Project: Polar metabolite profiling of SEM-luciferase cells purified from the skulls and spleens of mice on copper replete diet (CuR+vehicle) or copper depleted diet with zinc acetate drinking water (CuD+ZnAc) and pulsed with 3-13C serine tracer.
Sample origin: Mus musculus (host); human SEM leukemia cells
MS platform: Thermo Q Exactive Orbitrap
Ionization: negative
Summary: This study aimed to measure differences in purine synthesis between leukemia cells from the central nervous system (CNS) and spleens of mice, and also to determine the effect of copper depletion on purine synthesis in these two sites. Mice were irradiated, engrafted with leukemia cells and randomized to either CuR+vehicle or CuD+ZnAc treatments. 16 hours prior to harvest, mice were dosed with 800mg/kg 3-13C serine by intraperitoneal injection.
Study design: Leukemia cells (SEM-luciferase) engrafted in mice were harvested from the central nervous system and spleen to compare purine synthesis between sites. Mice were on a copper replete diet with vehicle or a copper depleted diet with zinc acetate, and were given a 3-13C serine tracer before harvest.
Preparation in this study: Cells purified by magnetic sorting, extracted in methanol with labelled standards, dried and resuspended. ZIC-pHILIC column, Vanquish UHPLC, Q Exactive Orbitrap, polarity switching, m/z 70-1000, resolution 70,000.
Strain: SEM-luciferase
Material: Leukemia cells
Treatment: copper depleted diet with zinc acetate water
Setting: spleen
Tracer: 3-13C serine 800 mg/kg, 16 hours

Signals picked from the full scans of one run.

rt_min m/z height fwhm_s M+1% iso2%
14.03 102.002 6.7e4 12 - -
14.05 104.036 7.4e4 13 - -
14.07 333.047 4.4e5 27 15 -
14.07 562.973 1.3e5 24 - -
14.07 165.031 8.3e4 21 - -
14.07 91.030 7.7e4 57 - -
14.07 461.059 6.9e4 8 - -
14.09 175.017 1.9e5 24 - -
14.09 210.992 8.2e4 13 - -
14.09 335.009 7.0e4 12 - -
14.11 244.907 6.7e4 11 - -
14.13 438.939 6.9e4 21 - -
14.13 193.062 6.6e4 9 - -
14.15 125.900 2.3e5 16 - -
14.15 185.119 7.6e4 12 - -
14.15 97.041 7.4e4 6 - -
14.15 365.038 7.4e4 16 - -
14.17 431.048 1.6e5 29 - -
14.17 341.197 7.7e4 93 - -
14.17 315.037 6.4e4 19 - -
14.19 235.122 8.9e4 73 - -
14.19 271.228 8.2e4 16 - -
14.21 197.996 1.8e5 14 - -
14.21 541.069 1.7e5 19 - -
14.21 140.983 1.0e5 26 - -
14.21 186.041 8.0e4 16 - -
14.21 116.072 7.4e4 41 - -
14.21 205.072 7.1e4 8 - -
14.21 154.088 6.6e4 8 - -
14.23 442.933 3.4e5 16 19 -
14.23 153.991 1.3e5 21 - -
14.23 94.984 1.1e5 35 - -
14.23 163.040 8.9e4 12 - -
14.23 197.959 8.6e4 114 - -
14.23 223.025 8.3e4 44 - -
14.23 278.999 7.7e4 18 - -
14.23 229.995 6.8e4 18 - -
14.23 137.044 6.7e4 14 - -
14.25 169.099 8.0e4 19 - -
14.25 74.994 7.9e4 15 - -
14.27 112.988 6.1e5 12 - -
14.29 117.020 1.3e6 12 - -
14.31 351.058 2.6e5 9 - -
14.31 186.114 8.8e4 16 - -
14.31 417.069 7.1e4 27 - -
14.31 243.180 6.7e4 58 - -
14.33 203.093 6.9e4 44 - -
14.35 173.105 3.8e5 22 - -
14.35 160.026 9.9e4 62 - -
14.35 158.010 7.7e4 11 - -
14.35 214.072 6.8e4 25 - -
14.35 341.110 6.5e4 18 - -
14.37 138.094 3.5e5 25 - -
14.37 205.095 1.8e5 25 - -
14.37 154.004 1.0e5 31 - -
14.37 182.110 9.9e4 21 - -
14.37 383.048 7.3e4 15 - -
14.37 321.047 6.8e4 25 - -
14.38 183.113 2.4e6 22 - -
14.38 254.016 7.0e5 148 - -
14.38 238.977 8.1e4 22 - -
14.38 97.041 7.0e4 19 - -
14.38 241.036 6.9e4 27 - -
14.40 367.008 9.6e4 178 - -
14.40 245.088 8.7e4 19 - -
14.40 126.056 7.4e4 19 - -
14.40 136.863 7.0e4 8 - -
14.40 220.147 6.6e4 7 - -
14.42 196.977 2.2e5 13 - -
14.42 228.994 1.9e5 139 - -
14.42 108.022 7.8e4 76 - -
14.42 114.936 7.2e4 88 - -
14.42 164.989 6.9e4 26 - -
14.42 210.983 6.4e4 18 - -
14.44 125.901 2.1e5 16 - -
14.44 155.072 8.2e4 100 - -
14.44 74.007 7.5e4 39 - -
14.46 254.982 9.2e5 18 - -
14.46 272.985 8.0e4 19 - -
14.46 273.943 6.7e4 13 - -
14.48 197.978 2.3e5 18 - -
14.48 277.057 2.2e5 19 - -
14.48 197.997 2.0e5 16 - -
14.48 117.929 1.9e5 66 - -
14.48 290.946 9.9e4 41 - -
14.48 131.083 9.1e4 20 - -
14.48 229.072 7.2e4 8 - -
14.48 241.072 6.8e4 14 - -
14.48 163.041 6.5e4 34 - -
14.50 136.892 1.4e5 69 - -
14.50 154.981 7.2e4 20 - -
14.50 95.014 6.5e4 33 - -
14.52 227.093 7.6e4 42 - -
14.54 112.988 6.0e5 12 - -
14.54 259.047 2.3e5 18 - -
14.54 153.991 1.3e5 21 - -
14.54 285.208 8.2e4 34 - -
14.54 252.967 8.1e4 18 - -
14.54 193.062 6.5e4 11 - -
14.56 194.906 2.0e6 141 - -
14.56 116.929 1.4e6 21 - -
14.56 134.895 4.6e5 69 - -
14.56 195.906 3.2e5 142 - -
14.56 197.997 1.8e5 20 - -
14.56 546.977 1.5e5 14 - -
14.56 309.917 8.8e4 11 - -
14.56 94.984 7.9e4 5 - -
14.56 182.029 7.2e4 40 - -
14.56 186.114 6.8e4 20 - -
14.56 228.161 6.6e4 19 - -
14.58 125.900 2.3e5 8 - -
14.58 274.951 1.8e5 76 - -
14.58 175.033 1.5e5 25 - -
14.58 196.904 9.3e4 58 - -
14.60 325.912 1.8e5 12 - -
14.60 112.938 1.4e5 13 - -
14.60 273.884 1.1e5 67 - -
14.60 271.229 6.9e4 37 - -
14.60 341.110 6.7e4 19 - -
14.62 229.977 1.2e6 29 - -
14.64 215.978 2.5e5 28 25 -
14.64 197.978 1.9e5 27 - -
14.64 215.093 7.9e4 51 - -
14.64 102.002 6.8e4 22 - -
14.64 169.051 6.6e4 31 - -
14.64 278.999 6.4e4 13 - -
14.66 127.004 1.7e6 12 - -
14.66 208.986 1.8e5 159 - -
14.66 178.051 1.1e5 105 - -
14.66 271.010 6.7e4 15 - -
14.68 94.983 1.3e5 12 - -
14.68 426.956 8.1e4 21 - -
14.68 417.069 6.7e4 25 - -
14.68 231.088 6.7e4 26 - -
14.70 116.929 1.4e6 34 - -
14.70 185.987 5.3e5 31 - -
14.70 236.005 2.1e5 109 - -
14.70 150.056 7.9e4 81 - -
14.70 74.994 7.6e4 45 - -
14.70 182.995 7.4e4 20 - -
14.70 320.897 6.9e4 33 - -
14.72 117.020 1.4e6 29 - -
14.72 89.025 1.3e6 104 4 -
14.72 220.937 7.1e4 67 - -
14.72 229.072 6.9e4 7 - -
14.74 96.970 1.8e6 60 - -
14.74 125.900 2.3e5 21 - -
14.74 366.988 7.9e4 42 - -
14.74 240.052 7.3e4 28 - -
14.74 233.031 6.6e4 12 - -
14.76 230.981 1.4e5 22 - -
14.76 94.978 7.5e4 18 - -
14.76 715.945 6.8e4 20 - -
14.78 269.249 6.8e4 31 - -
14.78 174.013 6.6e4 12 - -
14.80 101.025 1.4e6 59 - -
14.80 381.971 2.0e5 27 - -
14.80 72.009 8.4e4 60 - -
14.80 171.988 8.1e4 54 - -
14.80 206.164 7.2e4 28 - -
14.82 112.988 6.4e5 22 - -
14.82 272.884 4.8e5 128 - -
14.82 357.468 1.2e5 29 - -
14.82 116.072 7.9e4 31 - -
14.82 165.067 7.4e4 66 - -
14.84 183.030 7.8e4 24 - -
14.84 189.005 7.5e4 26 - -
14.84 193.992 6.8e4 26 - -
14.84 283.192 6.4e4 9 - -
14.86 258.922 1.9e5 213 - -
14.88 153.991 1.2e5 34 - -
14.88 366.988 8.8e4 51 - -
14.88 278.999 7.9e4 21 - -
14.88 322.999 7.5e4 19 - -
14.88 356.027 7.1e4 18 - -
14.88 137.044 7.0e4 41 - -
14.88 531.977 6.5e4 12 - -
14.88 173.119 6.5e4 14 - -
14.90 373.043 2.6e5 12 - -
14.90 197.979 1.8e5 31 - -
14.90 176.035 7.5e4 18 - -
14.91 100.012 8.6e4 84 - -
14.91 144.067 7.8e4 19 - -
14.93 154.004 9.9e4 13 - -
14.93 227.093 7.0e4 42 - -
14.95 94.984 9.0e4 5 - -
14.95 210.041 8.3e4 48 - -
14.95 136.863 6.7e4 26 - -
14.97 301.021 6.9e4 19 - -
15.01 127.004 1.7e6 8 - -
15.01 254.982 6.4e5 15 - -
15.01 229.995 9.8e4 68 - -
15.01 131.072 6.9e4 16 - -
15.03 112.988 5.5e5 7 - -
15.03 125.900 1.9e5 21 - -
15.03 178.015 7.5e4 51 - -
15.03 199.098 6.6e4 11 - -
15.05 351.058 7.9e4 11 - -
15.07 96.960 9.6e5 110 - -
15.07 197.997 1.7e5 22 - -
15.07 250.145 6.6e4 32 - -
15.07 406.904 6.4e4 21 - -
15.09 111.009 1.8e6 9 - -
15.11 127.004 1.7e6 14 - -
15.11 117.020 1.4e6 24 - -
15.11 175.018 1.7e5 53 - -
15.11 216.052 8.5e4 31 - -
15.11 193.015 7.0e4 19 - -
15.11 183.007 6.4e4 16 - -
15.13 311.881 1.6e5 25 - -
15.15 369.005 1.8e5 16 - -
15.15 170.996 1.2e5 39 - -
15.15 174.013 6.7e4 14 - -
15.15 127.077 6.4e4 13 - -
15.15 205.072 6.4e4 18 - -
15.17 341.110 7.3e4 20 - -
15.19 112.988 5.0e5 9 - -
15.19 154.003 8.7e4 5 - -
15.19 185.119 7.6e4 46 - -
15.21 197.978 1.8e5 45 - -
15.21 125.901 1.7e5 15 - -
15.21 313.879 1.3e5 21 - -
15.21 120.046 8.5e4 51 - -
15.21 215.093 8.4e4 11 - -
15.21 185.010 7.8e4 19 - -
15.21 322.998 7.1e4 15 - -
15.23 396.972 1.5e5 14 - -
15.23 202.073 7.7e4 6 - -
15.23 197.046 7.6e4 19 - -
15.23 178.934 6.7e4 13 - -
15.25 91.030 8.0e4 41 - -
15.25 261.062 6.9e4 21 - -
15.25 259.047 6.8e4 40 - -
15.27 240.052 8.0e4 79 - -
15.27 220.147 7.1e4 15 - -
15.27 327.191 7.0e4 28 - -
15.27 116.072 6.7e4 13 - -
15.29 111.009 1.9e6 35 - -
15.29 96.970 1.8e6 15 - -
15.29 105.019 1.2e6 34 - -
15.29 378.989 4.9e5 20 19 -
15.29 216.982 9.6e4 24 - -
15.29 204.977 9.6e4 18 - -
15.29 479.069 7.8e4 22 - -
15.29 170.046 7.7e4 65 - -
15.29 337.332 6.7e4 42 - -
15.31 426.956 7.1e5 21 19 13
15.31 322.981 4.3e5 21 - -
15.31 410.932 2.7e5 12 - -
15.31 168.984 2.6e5 26 - -
15.31 183.971 1.5e5 29 - -
15.31 153.992 1.1e5 22 - -
15.31 319.970 9.7e4 21 - -
15.31 281.151 7.0e4 7 - -
15.33 112.988 5.5e5 8 - -
15.33 215.986 1.0e5 20 - -
15.33 209.977 8.8e4 34 - -
15.33 102.742 8.4e4 19 - -
15.33 124.004 8.1e4 54 - -
15.33 74.994 7.8e4 16 - -
15.33 242.962 7.1e4 9 - -
15.33 216.910 6.6e4 33 - -
15.35 366.971 4.2e5 25 - -
15.35 510.887 1.9e5 15 - -
15.35 292.983 1.2e5 12 - -
15.35 275.980 9.0e4 22 - -
15.35 109.030 8.5e4 86 - -
15.35 105.976 7.7e4 16 - -
15.35 325.911 7.0e4 21 - -
15.35 139.040 7.0e4 18 - -
15.35 368.967 6.7e4 11 - -
15.37 432.943 2.0e5 21 - -
15.37 197.980 1.4e5 21 - -
15.37 158.010 8.0e4 25 - -
15.37 215.057 7.5e4 13 - -
15.39 167.976 2.2e5 22 - -
15.39 212.974 2.1e5 21 - -
15.39 410.998 1.3e5 20 - -
15.39 167.994 9.1e4 134 - -
15.39 154.981 7.6e4 31 - -
15.39 186.114 7.6e4 51 - -
15.39 323.985 6.5e4 9 - -
15.41 169.099 8.3e4 21 - -
15.41 140.012 6.6e4 20 - -
15.42 130.015 8.1e4 60 - -
15.42 182.995 8.0e4 62 - -
15.42 126.056 7.8e4 75 - -
15.42 336.900 7.8e4 105 - -
15.42 185.010 6.9e4 11 - -
15.42 95.986 6.8e4 28 - -
15.42 176.035 6.5e4 19 - -
15.44 155.000 7.9e5 19 - -
15.44 247.036 9.0e4 113 - -
15.44 202.073 8.2e4 14 - -
15.44 201.982 7.7e4 76 - -
15.46 175.033 1.3e5 28 - -
15.46 154.003 9.3e4 9 - -
15.46 205.036 8.6e4 34 - -
15.46 501.218 7.2e4 8 - -
15.50 209.010 9.0e4 72 - -
15.50 271.229 6.6e4 67 - -
15.52 117.020 1.3e6 27 - -
15.52 444.949 5.9e5 22 - -
15.52 229.000 2.2e5 14 - -
15.52 197.996 1.4e5 6 - -
15.52 227.166 7.1e4 18 - -
15.52 103.040 7.1e4 33 - -
15.52 222.041 6.5e4 27 - -
15.54 116.072 7.7e4 21 - -
15.54 199.098 7.2e4 24 - -
15.56 125.900 1.4e5 9 - -
15.56 268.047 1.2e5 32 - -
15.56 127.015 6.9e4 12 - -
15.58 112.988 6.0e5 29 - -
15.58 184.992 3.5e5 21 - -
15.58 335.009 3.3e5 27 - -
15.58 446.945 8.5e4 14 - -
15.58 384.962 8.4e4 26 - -
15.58 165.067 8.2e4 49 - -
15.60 245.954 2.9e5 24 - -
15.60 445.952 1.1e5 15 - -
15.60 158.010 7.5e4 27 - -
15.60 216.016 6.8e4 27 - -
15.62 197.996 1.3e5 5 - -
15.62 341.110 6.8e4 8 - -
15.62 112.052 6.7e4 21 - -
15.64 141.002 1.2e6 19 7 -
15.64 142.015 8.9e4 27 - -
15.64 269.249 6.4e4 74 - -
15.66 231.993 1.5e5 22 - -
15.66 243.975 6.4e4 9 - -
15.66 156.067 6.4e4 16 - -
15.68 382.966 9.8e5 21 16 -
15.68 225.005 2.8e5 28 - -
15.68 125.900 1.4e5 7 - -
15.68 444.967 1.3e5 16 - -
15.68 196.904 1.0e5 61 - -
15.68 390.983 8.1e4 29 - -
15.68 179.047 7.6e4 16 - -
15.68 494.891 6.8e4 25 - -
15.68 216.052 6.7e4 15 - -
15.70 123.999 1.8e6 77 - -
15.70 271.988 2.8e5 16 - -
15.70 570.999 1.2e5 68 - -
15.70 365.010 1.1e5 24 - -
15.70 351.004 1.0e5 19 - -
15.70 197.959 7.5e4 77 - -
15.70 281.151 7.2e4 34 - -
15.72 175.018 1.4e5 16 - -
15.74 201.982 8.1e4 88 - -
15.74 139.040 6.9e4 27 - -
15.78 178.934 6.9e4 12 - -
15.80 154.051 1.1e5 157 - -
15.80 94.984 8.2e4 9 - -
15.80 186.041 8.2e4 78 - -
15.82 362.994 3.8e5 15 - -
15.82 408.005 1.9e5 19 - -
15.82 395.950 1.5e5 18 - -
15.82 114.936 7.4e4 40 - -
15.82 193.036 6.8e4 46 - -
15.84 106.996 3.1e6 52 - -
15.84 117.020 1.2e6 27 - -
15.84 104.036 7.5e4 66 - -
15.84 350.862 7.2e4 41 - -
15.84 123.020 6.5e4 15 - -
15.84 228.161 6.5e4 31 - -
15.90 389.477 3.7e5 26 37 -
15.90 185.119 8.1e4 32 - -
15.91 80.965 1.5e6 38 - -
15.91 112.988 5.2e5 5 - -
15.91 78.959 6.7e4 12 - -
15.91 136.863 6.4e4 8 - -
15.93 127.004 1.5e6 8 - -
15.93 101.025 1.4e6 46 - -
15.93 89.025 1.3e6 29 - -
15.93 105.020 1.1e6 15 - -
15.93 779.964 2.0e5 19 - -
15.95 199.025 6.4e4 25 - -
15.99 780.965 7.7e4 22 - -
15.99 276.933 7.4e4 41 - -
16.01 197.977 1.7e5 26 - -
16.01 175.017 1.5e5 31 - -
16.01 298.915 1.1e5 112 - -
16.01 106.041 1.1e5 32 - -
16.01 286.913 7.0e4 18 - -
16.03 112.988 4.5e5 7 - -
16.03 210.932 7.7e4 90 - -
16.03 220.147 7.1e4 21 - -
16.03 185.010 7.1e4 60 - -
16.05 216.910 7.8e4 36 - -
16.05 134.973 6.6e4 38 - -
16.05 178.015 6.4e4 40 - -
16.07 125.900 1.9e5 25 - -
16.07 327.191 7.2e4 22 - -
16.07 320.897 7.0e4 40 - -
16.09 197.997 1.3e5 9 - -
16.09 183.030 6.4e4 25 - -
16.11 89.025 1.2e6 25 - -
16.11 175.033 1.1e5 18 - -
16.11 194.940 7.5e4 34 - -
